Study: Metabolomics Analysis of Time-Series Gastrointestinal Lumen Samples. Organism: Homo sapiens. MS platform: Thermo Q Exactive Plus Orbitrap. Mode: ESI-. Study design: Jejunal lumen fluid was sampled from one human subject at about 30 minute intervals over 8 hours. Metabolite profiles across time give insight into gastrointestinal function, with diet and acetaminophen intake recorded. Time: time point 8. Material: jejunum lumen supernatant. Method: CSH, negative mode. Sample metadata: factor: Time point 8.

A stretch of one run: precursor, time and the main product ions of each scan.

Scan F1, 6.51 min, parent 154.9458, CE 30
| m/z | rel. int. |
|---|---|
| 71.3202 | 2 |
| 72.9916 | 2 |
| 85.6342 | 2 |
| 92.1614 | 2 |
| 103.0080 | 1 |
| 131.4264 | 2 |
| 141.6712 | 1 |
| 154.9458 | 100 |

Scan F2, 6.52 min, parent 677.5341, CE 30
| m/z | rel. int. |
|---|---|
| 116.3274 | 61 |
| 293.9706 | 65 |
| 304.2208 | 100 |
| 530.9782 | 61 |

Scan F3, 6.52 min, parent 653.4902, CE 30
| m/z | rel. int. |
|---|---|
| 96.8410 | 91 |
| 108.3594 | 74 |
| 116.3124 | 91 |
| 281.7427 | 100 |

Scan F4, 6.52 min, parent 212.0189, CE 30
| m/z | rel. int. |
|---|---|
| 92.0490 | 31 |
| 134.0266 | 5 |
| 136.0423 | 24 |
| 141.0000 | 32 |
| 146.0959 | 53 |
| 148.1116 | 100 |
| 156.0109 | 22 |

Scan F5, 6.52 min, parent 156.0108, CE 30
| m/z | rel. int. |
|---|---|
| 78.9717 | 3 |
| 79.9795 | 4 |
| 92.0490 | 46 |
| 156.0110 | 100 |

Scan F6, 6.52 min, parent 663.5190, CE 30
| m/z | rel. int. |
|---|---|
| 110.2815 | 44 |
| 114.4640 | 46 |
| 124.7458 | 45 |
| 145.6666 | 45 |
| 199.4737 | 100 |
| 199.4920 | 57 |

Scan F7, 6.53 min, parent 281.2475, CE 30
| m/z | rel. int. |
|---|---|
| 281.1740 | 1 |
| 281.2476 | 100 |
| 281.3236 | 1 |
| 281.3403 | 1 |

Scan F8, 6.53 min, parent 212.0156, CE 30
| m/z | rel. int. |
|---|---|
| 92.0488 | 29 |
| 134.0266 | 5 |
| 136.0421 | 23 |
| 141.0000 | 26 |
| 146.0959 | 48 |
| 148.1116 | 100 |
| 156.0110 | 20 |

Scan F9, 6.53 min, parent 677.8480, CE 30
| m/z | rel. int. |
|---|---|
| 110.1261 | 89 |
| 141.9235 | 92 |
| 217.1666 | 96 |
| 318.0275 | 100 |

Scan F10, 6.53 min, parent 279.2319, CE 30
| m/z | rel. int. |
|---|---|
| 196.9345 | 1 |
| 279.2319 | 100 |

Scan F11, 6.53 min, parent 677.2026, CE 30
| m/z | rel. int. |
|---|---|
| 165.8132 | 98 |
| 201.2545 | 100 |
| 206.8769 | 84 |
| 232.0544 | 77 |
| 233.1413 | 79 |
| 233.1900 | 73 |
| 318.2887 | 88 |

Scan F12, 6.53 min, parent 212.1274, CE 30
| m/z | rel. int. |
|---|---|
| 92.0489 | 35 |
| 134.0266 | 6 |
| 136.0422 | 25 |
| 141.0000 | 35 |
| 146.0960 | 49 |
| 148.1116 | 100 |
| 156.0109 | 24 |

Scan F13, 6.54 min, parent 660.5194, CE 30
| m/z | rel. int. |
|---|---|
| 147.8532 | 68 |
| 202.2946 | 100 |
| 376.4743 | 73 |
| 555.2396 | 62 |

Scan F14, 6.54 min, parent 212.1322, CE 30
| m/z | rel. int. |
|---|---|
| 92.0491 | 33 |
| 134.0267 | 5 |
| 136.0422 | 23 |
| 140.9999 | 35 |
| 146.0960 | 43 |
| 148.1116 | 100 |
| 156.0111 | 21 |

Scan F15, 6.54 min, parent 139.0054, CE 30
| m/z | rel. int. |
|---|---|
| 70.9833 | 4 |
| 96.9586 | 100 |
| 102.5621 | 5 |
| 139.0053 | 29 |

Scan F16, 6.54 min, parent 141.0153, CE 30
| m/z | rel. int. |
|---|---|
| 70.0680 | 88 |
| 70.9602 | 98 |
| 79.0002 | 100 |
| 86.0314 | 89 |
| 88.0961 | 88 |
| 100.0819 | 92 |
| 103.0112 | 99 |
| 130.0447 | 98 |

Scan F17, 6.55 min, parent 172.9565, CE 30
| m/z | rel. int. |
|---|---|
| 154.9458 | 100 |
| 172.9564 | 19 |

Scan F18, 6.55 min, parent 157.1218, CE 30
| m/z | rel. int. |
|---|---|
| 72.0429 | 2 |
| 89.0228 | 3 |
| 93.0522 | 10 |
| 96.9748 | 3 |
| 98.9374 | 12 |
| 111.0799 | 2 |
| 113.9247 | 57 |
| 157.1219 | 100 |

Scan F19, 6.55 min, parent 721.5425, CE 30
| m/z | rel. int. |
|---|---|
| 106.0459 | 5 |
| 110.9352 | 5 |
| 117.0352 | 9 |
| 199.1908 | 5 |
| 199.9552 | 5 |
| 208.9499 | 5 |
| 279.2322 | 100 |
| 281.2479 | 94 |
| 283.2638 | 6 |
| 312.9786 | 6 |
| 618.9547 | 5 |

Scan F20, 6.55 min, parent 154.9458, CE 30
| m/z | rel. int. |
|---|---|
| 72.9913 | 2 |
| 108.0450 | 1 |
| 147.3386 | 2 |
| 154.9458 | 100 |

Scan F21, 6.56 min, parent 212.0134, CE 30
| m/z | rel. int. |
|---|---|
| 92.0490 | 29 |
| 134.0266 | 5 |
| 136.0424 | 22 |
| 140.9999 | 36 |
| 146.0961 | 47 |
| 148.1116 | 100 |
| 156.0110 | 22 |

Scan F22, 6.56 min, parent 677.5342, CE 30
| m/z | rel. int. |
|---|---|
| 280.0150 | 57 |
| 289.8204 | 47 |
| 304.2164 | 100 |
| 526.1362 | 48 |

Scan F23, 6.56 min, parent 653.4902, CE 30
| m/z | rel. int. |
|---|---|
| 73.1198 | 81 |
| 82.6193 | 82 |
| 109.4506 | 85 |
| 110.2076 | 84 |
| 123.4779 | 86 |
| 203.9294 | 92 |
| 285.5382 | 100 |

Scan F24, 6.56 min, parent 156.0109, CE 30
| m/z | rel. int. |
|---|---|
| 78.9717 | 3 |
| 79.9796 | 4 |
| 92.0490 | 49 |
| 156.0110 | 100 |

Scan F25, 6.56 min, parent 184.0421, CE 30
| m/z | rel. int. |
|---|---|
| 76.9685 | 5 |
| 94.9790 | 2 |
| 166.0311 | 9 |
| 182.0261 | 2 |
| 184.0421 | 100 |

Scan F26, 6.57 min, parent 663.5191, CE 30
| m/z | rel. int. |
|---|---|
| 78.8509 | 49 |
| 199.4748 | 100 |
| 298.2035 | 43 |
| 442.0721 | 48 |

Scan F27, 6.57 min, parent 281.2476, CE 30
| m/z | rel. int. |
|---|---|
| 70.3101 | 1 |
| 281.2476 | 100 |

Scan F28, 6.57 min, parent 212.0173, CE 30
| m/z | rel. int. |
|---|---|
| 92.0490 | 31 |
| 134.0269 | 6 |
| 136.0422 | 24 |
| 141.0000 | 34 |
| 146.0959 | 49 |
| 148.1117 | 100 |
| 156.0109 | 22 |

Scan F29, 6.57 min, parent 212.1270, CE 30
| m/z | rel. int. |
|---|---|
| 92.0490 | 32 |
| 134.0265 | 6 |
| 136.0420 | 28 |
| 140.9999 | 36 |
| 146.0959 | 52 |
| 148.1116 | 100 |
| 156.0108 | 20 |
| 197.1440 | 9 |

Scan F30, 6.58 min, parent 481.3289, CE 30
| m/z | rel. int. |
|---|---|
| 197.6759 | 39 |
| 199.5224 | 53 |
| 199.5392 | 74 |
| 201.7307 | 43 |
| 242.4138 | 42 |
| 279.2253 | 55 |
| 391.2337 | 100 |

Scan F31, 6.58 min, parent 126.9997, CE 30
| m/z | rel. int. |
|---|---|
| 75.9770 | 91 |
| 95.8594 | 100 |
| 125.0107 | 97 |

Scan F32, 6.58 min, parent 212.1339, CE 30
| m/z | rel. int. |
|---|---|
| 92.0490 | 32 |
| 134.0266 | 5 |
| 136.0421 | 24 |
| 140.9998 | 35 |
| 146.0960 | 47 |
| 148.1116 | 100 |
| 156.0110 | 22 |
| 212.1340 | 7 |

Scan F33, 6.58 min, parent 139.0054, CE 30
| m/z | rel. int. |
|---|---|
| 96.9585 | 100 |
| 109.9584 | 3 |
| 139.0053 | 31 |

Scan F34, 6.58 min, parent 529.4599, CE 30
| m/z | rel. int. |
|---|---|
| 78.9121 | 2 |
| 203.1113 | 2 |
| 264.3075 | 2 |
| 366.8942 | 2 |
| 469.2117 | 4 |
| 529.4606 | 100 |

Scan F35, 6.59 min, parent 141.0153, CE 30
| m/z | rel. int. |
|---|---|
| 119.4945 | 86 |
| 119.5388 | 100 |
| 133.0065 | 90 |

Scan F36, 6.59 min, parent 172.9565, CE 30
| m/z | rel. int. |
|---|---|
| 76.9684 | 2 |
| 154.9458 | 100 |
| 172.9564 | 20 |

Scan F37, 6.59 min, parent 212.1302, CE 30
| m/z | rel. int. |
|---|---|
| 92.0490 | 34 |
| 136.0421 | 23 |
| 140.9999 | 36 |
| 146.0961 | 49 |
| 148.1116 | 100 |
| 156.0108 | 21 |

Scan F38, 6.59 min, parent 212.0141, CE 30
| m/z | rel. int. |
|---|---|
| 92.0490 | 29 |
| 134.0267 | 6 |
| 136.0423 | 23 |
| 141.0000 | 29 |
| 146.0960 | 43 |
| 148.1117 | 100 |
| 156.0108 | 23 |

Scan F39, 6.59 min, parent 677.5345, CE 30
| m/z | rel. int. |
|---|---|
| 153.5530 | 100 |
| 307.1537 | 99 |
| 355.4856 | 97 |

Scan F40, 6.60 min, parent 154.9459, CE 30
| m/z | rel. int. |
|---|---|
| 72.7772 | 1 |
| 72.9915 | 3 |
| 115.3365 | 1 |
| 132.3724 | 1 |
| 154.9458 | 100 |

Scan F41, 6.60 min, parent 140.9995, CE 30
| m/z | rel. int. |
|---|---|
| 75.1269 | 97 |
| 76.8287 | 89 |
| 102.5253 | 100 |
| 117.6285 | 92 |
| 124.7325 | 99 |

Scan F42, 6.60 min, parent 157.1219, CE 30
| m/z | rel. int. |
|---|---|
| 74.9905 | 2 |
| 75.0074 | 4 |
| 89.0233 | 3 |
| 93.0523 | 9 |
| 96.9746 | 2 |
| 98.9378 | 14 |
| 113.0964 | 3 |
| 113.9247 | 67 |
| 114.9332 | 2 |
| 157.1219 | 100 |

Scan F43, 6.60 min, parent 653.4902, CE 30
| m/z | rel. int. |
|---|---|
| 79.0011 | 80 |
| 127.1910 | 86 |
| 203.9151 | 93 |
| 359.8853 | 100 |

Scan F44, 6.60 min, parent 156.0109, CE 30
| m/z | rel. int. |
|---|---|
| 78.9716 | 1 |
| 79.9797 | 4 |
| 92.0490 | 44 |
| 156.0109 | 100 |

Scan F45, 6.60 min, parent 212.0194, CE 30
| m/z | rel. int. |
|---|---|
| 92.0490 | 34 |
| 134.0265 | 6 |
| 136.0421 | 22 |
| 140.9999 | 35 |
| 146.0959 | 48 |
| 148.1116 | 100 |
| 156.0109 | 21 |

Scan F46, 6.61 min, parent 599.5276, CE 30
| m/z | rel. int. |
|---|---|
| 80.0279 | 71 |
| 109.9391 | 82 |
| 114.9770 | 68 |
| 312.7078 | 82 |
| 377.4626 | 100 |
| 449.4827 | 84 |

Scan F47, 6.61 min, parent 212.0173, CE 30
| m/z | rel. int. |
|---|---|
| 92.0490 | 31 |
| 136.0422 | 24 |
| 140.9999 | 35 |
| 146.0959 | 49 |
| 148.1117 | 100 |
| 156.0110 | 21 |
| 212.0150 | 6 |

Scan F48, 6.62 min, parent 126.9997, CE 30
| m/z | rel. int. |
|---|---|
| 98.3994 | 100 |
| 120.7133 | 97 |

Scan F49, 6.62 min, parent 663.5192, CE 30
| m/z | rel. int. |
|---|---|
| 222.8577 | 77 |
| 376.3504 | 85 |
| 534.2986 | 100 |
| 572.2443 | 81 |

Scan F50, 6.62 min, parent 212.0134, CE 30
| m/z | rel. int. |
|---|---|
| 92.0490 | 29 |
| 134.0265 | 5 |
| 136.0421 | 25 |
| 140.9999 | 34 |
| 146.0959 | 49 |
| 148.1116 | 100 |
| 156.0109 | 23 |
| 197.1496 | 7 |
| 212.0112 | 7 |

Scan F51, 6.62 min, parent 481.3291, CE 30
| m/z | rel. int. |
|---|---|
| 164.0369 | 84 |
| 203.1136 | 100 |
| 307.1764 | 73 |
| 352.8785 | 77 |
| 391.2308 | 96 |
